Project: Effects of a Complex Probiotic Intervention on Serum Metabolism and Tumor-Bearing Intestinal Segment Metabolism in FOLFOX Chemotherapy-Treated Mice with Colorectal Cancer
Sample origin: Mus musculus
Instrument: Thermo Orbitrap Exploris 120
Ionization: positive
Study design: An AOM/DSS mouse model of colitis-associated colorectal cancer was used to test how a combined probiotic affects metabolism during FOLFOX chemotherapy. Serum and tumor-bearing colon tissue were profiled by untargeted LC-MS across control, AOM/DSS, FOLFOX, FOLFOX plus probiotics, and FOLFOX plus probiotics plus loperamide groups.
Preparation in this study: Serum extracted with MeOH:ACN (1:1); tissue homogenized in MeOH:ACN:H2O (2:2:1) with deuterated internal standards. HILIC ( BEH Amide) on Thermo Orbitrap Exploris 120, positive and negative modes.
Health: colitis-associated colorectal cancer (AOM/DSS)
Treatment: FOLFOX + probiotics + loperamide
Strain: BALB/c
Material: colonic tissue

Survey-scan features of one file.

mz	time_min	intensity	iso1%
139.915	0.16	1.1e6	-
395.055	0.20	2.6e6	21
651.139	0.20	1.7e6	34
649.124	0.20	1.4e6	54
816.556	0.20	6.1e5	55
760.493	0.20	2.5e5	51
654.452	0.21	1.9e6	46
367.048	0.21	1.8e6	-
383.043	0.21	2.8e5	-
255.065	0.22	2.4e6	-
271.060	0.22	3.8e5	-
353.032	0.24	1.9e6	-
351.017	0.24	1.5e6	-
684.202	0.25	1.5e6	-
734.571	0.26	2.4e6	-
812.655	0.26	2.2e6	-
670.468	0.26	9.7e5	-
335.022	0.27	2.0e6	-
445.367	0.27	1.5e6	-
647.459	0.27	1.2e6	47
114.066	0.27	1.1e6	-
308.243	0.28	2.7e6	-
380.336	0.28	1.6e6	-
452.393	0.28	1.6e6	-
324.274	0.28	1.5e6	-
322.258	0.28	9.9e5	-
369.349	0.28	9.4e5	-
336.311	0.28	7.8e5	-
394.352	0.28	6.3e5	-
364.342	0.28	5.2e5	-
280.211	0.29	2.7e6	-
361.273	0.29	1.7e6	-
496.420	0.29	1.6e6	-
424.363	0.29	1.6e6	-
540.447	0.29	1.6e6	-
482.404	0.29	1.4e6	-
354.285	0.29	1.3e6	-
324.238	0.29	1.2e6	-
526.430	0.29	1.2e6	-
438.378	0.29	1.0e6	-
266.196	0.29	9.8e5	-
100.075	0.29	4.4e5	-
773.530	0.30	2.7e6	-
512.415	0.30	2.6e6	-
312.238	0.30	2.1e6	-
159.055	0.30	1.7e6	-
584.473	0.30	1.7e6	-
771.515	0.30	1.6e6	-
570.457	0.30	1.3e6	-
219.076	0.30	8.8e5	-
329.149	0.30	7.5e5	-
211.169	0.30	6.9e5	-
581.239	0.31	2.6e6	-
298.222	0.31	2.1e6	-
193.143	0.31	2.0e6	-
261.069	0.31	1.8e6	-
254.196	0.31	1.6e6	-
381.312	0.31	1.5e6	-
722.505	0.31	1.3e6	-
644.494	0.31	9.6e5	-
772.525	0.33	2.4e6	-
88.290	0.33	2.3e6	-
85.175	0.33	1.8e6	-
92.845	0.33	1.7e6	-
90.290	0.33	1.7e6	-
824.613	0.33	1.6e6	51
88.401	0.33	1.1e6	-
184.073	0.33	9.1e5	-
92.958	0.33	8.6e5	-
779.577	0.33	8.4e5	-
85.287	0.33	8.2e5	-
89.731	0.34	2.2e6	-
84.286	0.34	1.7e6	-
754.574	0.34	9.9e5	37
83.170	0.34	5.7e5	-
195.644	0.34	2.9e5	-
89.395	0.34	2.8e5	-
792.551	0.35	2.5e6	48
87.512	0.35	1.8e6	-
790.534	0.35	1.8e6	50
87.288	0.35	1.7e6	-
824.554	0.35	1.7e6	46
778.533	0.35	7.3e5	-
746.510	0.35	6.9e5	-
738.541	0.35	6.2e5	-
800.612	0.35	5.6e5	-
740.557	0.35	4.8e5	47
80.503	0.35	4.8e5	-
87.624	0.35	4.3e5	-
794.060	0.35	2.7e5	-
85.395	0.35	2.5e5	-
87.736	0.35	2.0e5	-
82.509	0.35	1.9e5	-
84.397	0.36	1.8e6	-
86.729	0.36	3.1e5	-
90.291	0.36	2.6e5	-
245.136	0.38	1.4e6	-
231.058	0.38	1.4e6	-
179.127	0.38	1.0e6	-
255.065	0.38	9.5e5	-
261.110	0.38	6.7e5	-
174.078	0.39	2.1e6	9
267.180	0.39	1.4e6	-
212.164	0.39	1.3e6	-
267.134	0.39	1.3e6	-
205.060	0.39	1.2e6	-
587.274	0.39	1.1e6	40
325.248	0.39	1.1e6	-
174.068	0.39	1.1e6	-
195.053	0.39	9.5e5	-
189.148	0.39	8.9e5	-
171.138	0.39	7.4e5	-
114.091	0.39	6.4e5	-
235.111	0.39	6.0e5	-
201.109	0.39	5.9e5	-
187.144	0.39	5.6e5	-
155.060	0.39	4.2e5	-
403.122	0.39	4.1e5	-
229.043	0.39	3.6e5	-
187.050	0.39	3.2e5	-
174.055	0.39	2.6e5	-
270.191	0.39	2.5e5	-
288.191	0.39	2.2e5	-
111.091	0.39	1.7e5	-
445.233	0.40	2.7e6	-
441.201	0.40	2.2e6	-
243.170	0.40	1.3e6	-
237.086	0.40	1.3e6	-
231.120	0.40	1.1e6	-
125.071	0.40	6.9e5	-
247.094	0.40	5.1e5	-
226.165	0.40	4.5e5	-
158.060	0.40	4.4e5	-
110.060	0.40	3.9e5	-
129.102	0.40	3.9e5	-
221.095	0.41	2.2e6	-
348.134	0.41	2.1e6	20
302.305	0.41	1.9e6	-
219.134	0.41	1.5e6	-
411.191	0.41	1.3e6	-
192.159	0.41	1.2e6	-
165.112	0.41	8.1e5	-
251.105	0.41	5.9e5	-
187.094	0.41	4.7e5	-
787.506	0.41	2.4e5	-
774.597	0.43	1.4e6	43
150.055	0.43	9.9e5	-
182.081	0.43	6.9e5	-
304.186	0.43	4.2e5	-
261.126	0.43	3.5e5	-
165.102	0.43	3.1e5	-
74.060	0.43	3.0e5	-
82.733	0.43	2.9e5	-
703.545	0.43	2.5e5	-
731.577	0.43	1.7e5	-
84.621	0.44	2.7e6	-
87.177	0.44	2.6e6	-
108.055	0.44	2.5e6	-
1007.833	0.44	7.2e5	-
767.538	0.44	7.0e5	-
1005.819	0.44	5.6e5	-
771.066	0.44	5.1e5	-
84.062	0.44	4.4e5	-
82.957	0.44	4.0e5	-
721.593	0.44	3.7e5	-
703.509	0.44	3.7e5	-
701.530	0.44	3.0e5	-
83.068	0.44	1.7e5	-
796.524	0.45	2.5e6	40
212.149	0.45	2.5e6	-
740.521	0.45	2.3e6	48
718.574	0.45	2.2e6	51
240.180	0.45	2.2e6	11
798.538	0.45	2.0e6	-
742.535	0.45	1.8e6	35
754.536	0.45	1.7e6	51
770.564	0.45	1.7e6	49
700.571	0.45	1.3e6	45
246.242	0.45	1.3e6	-
286.310	0.45	9.1e5	-
89.071	0.45	8.8e5	-
314.207	0.45	6.9e5	-
84.733	0.45	5.8e5	-
728.557	0.45	5.7e5	47
482.210	0.45	4.7e5	-
784.077	0.45	4.0e5	-
133.086	0.45	3.9e5	-
334.142	0.45	3.9e5	-
276.170	0.45	3.3e5	-
126.102	0.45	2.5e5	-
224.076	0.45	2.0e5	-
189.644	0.45	1.7e5	-
111.055	0.46	2.7e6	-
233.078	0.46	2.1e6	-
173.078	0.46	1.5e6	-
81.619	0.46	1.4e6	-
81.395	0.46	1.2e6	-
168.123	0.46	1.1e6	-
283.128	0.46	9.1e5	-
128.084	0.46	5.8e5	-
